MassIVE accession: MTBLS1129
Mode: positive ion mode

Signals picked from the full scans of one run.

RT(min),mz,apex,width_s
10.58,581.366,7.1e4,3
10.58,449.285,5.4e4,3
10.58,625.390,4.7e4,3
10.58,413.266,4.0e4,2
10.59,725.557,9.9e5,1
10.59,850.552,6.4e5,1
10.59,876.569,3.4e5,1
10.59,848.542,2.1e5,1
10.59,798.541,2.0e5,2
10.59,824.550,1.4e5,1
10.59,900.569,8.8e4,1
10.59,247.167,6.6e4,2
10.59,874.552,6.0e4,1
10.59,808.870,5.2e4,1
10.60,782.565,2.5e6,2
10.60,808.582,1.4e6,2
10.60,780.551,1.1e6,2
10.60,806.566,4.8e5,2
10.60,832.582,4.8e5,1
10.60,139.987,3.5e5,5
10.60,834.593,2.2e5,2
10.60,141.982,1.3e5,2
10.60,753.584,1.3e5,1
10.60,804.551,1.1e5,2
10.60,766.573,1.0e5,2
10.60,756.548,1.0e5,2
10.60,782.851,9.9e4,1
10.60,816.583,6.0e4,1
10.60,742.536,4.9e4,2
10.60,790.566,4.4e4,2
10.60,723.494,3.8e4,1
10.60,810.596,1.0e6,2
10.60,214.918,1.9e5,1
10.60,768.571,1.2e5,2
10.60,754.539,8.8e4,2
10.60,758.849,5.3e4,2
10.60,494.810,4.7e4,2
10.61,760.581,3.8e6,2
10.61,786.600,2.6e6,2
10.61,758.567,1.9e6,2
10.61,703.572,1.3e6,2
10.61,784.580,9.8e5,2
10.61,731.602,2.6e5,2
10.61,399.768,2.3e5,2
10.61,371.264,2.1e5,2
10.61,478.329,2.0e5,2
10.61,734.566,1.8e5,2
10.61,760.863,1.7e5,2
10.61,732.555,1.6e5,2
10.61,744.583,1.5e5,2
10.61,412.776,1.4e5,2
10.61,398.762,1.2e5,2
10.61,794.599,1.2e5,1
10.61,724.524,1.1e5,2
10.61,772.588,9.5e4,2
10.61,504.344,9.0e4,2
10.61,752.555,8.4e4,2
10.61,506.359,7.6e4,2
10.61,750.541,7.5e4,2
10.61,786.885,6.9e4,2
10.61,706.537,6.1e4,2
10.61,424.776,5.5e4,2
10.61,836.611,5.3e4,2
10.61,385.279,5.2e4,2
10.61,411.767,4.9e4,2
10.61,718.576,4.4e4,2
10.61,774.595,4.2e4,2
10.61,720.554,4.0e4,2
10.61,770.596,5.2e4,2
10.61,184.072,5.0e4,2
10.62,98.960,5.1e4,5
10.63,163.989,4.1e4,3
10.63,165.984,3.9e4,5
10.63,137.987,2.0e5,5
10.63,96.961,1.0e5,7
10.64,172.957,8.7e4,4
10.64,131.928,4.7e4,4
10.64,230.141,4.6e4,4
10.64,97.968,4.8e4,3
10.64,124.086,4.2e4,6
10.65,128.951,3.6e5,17
10.65,258.887,4.5e4,12
10.66,169.977,6.6e4,14
10.68,158.960,5.7e4,17
10.69,130.966,2.1e5,14
10.70,89.507,9.1e4,11
10.71,255.942,5.4e4,9
10.71,125.987,1.5e5,22
10.72,271.916,1.1e5,13
10.72,230.889,8.1e4,13
10.73,113.964,7.2e5,16
10.73,287.888,1.1e5,14
10.75,141.960,2.2e5,35
10.78,154.990,1.5e5,23
10.81,182.985,4.5e4,25
11.00,214.919,8.3e5,1
11.00,84.960,7.2e5,1
11.00,474.837,1.9e5,2
11.00,344.878,1.5e5,2
11.00,298.044,6.0e4,2
11.50,214.919,7.8e5,1
11.50,84.960,7.8e5,1
11.50,344.878,1.4e5,1
11.50,238.886,8.8e4,2
11.50,232.930,8.7e4,1
11.50,298.044,8.2e4,2
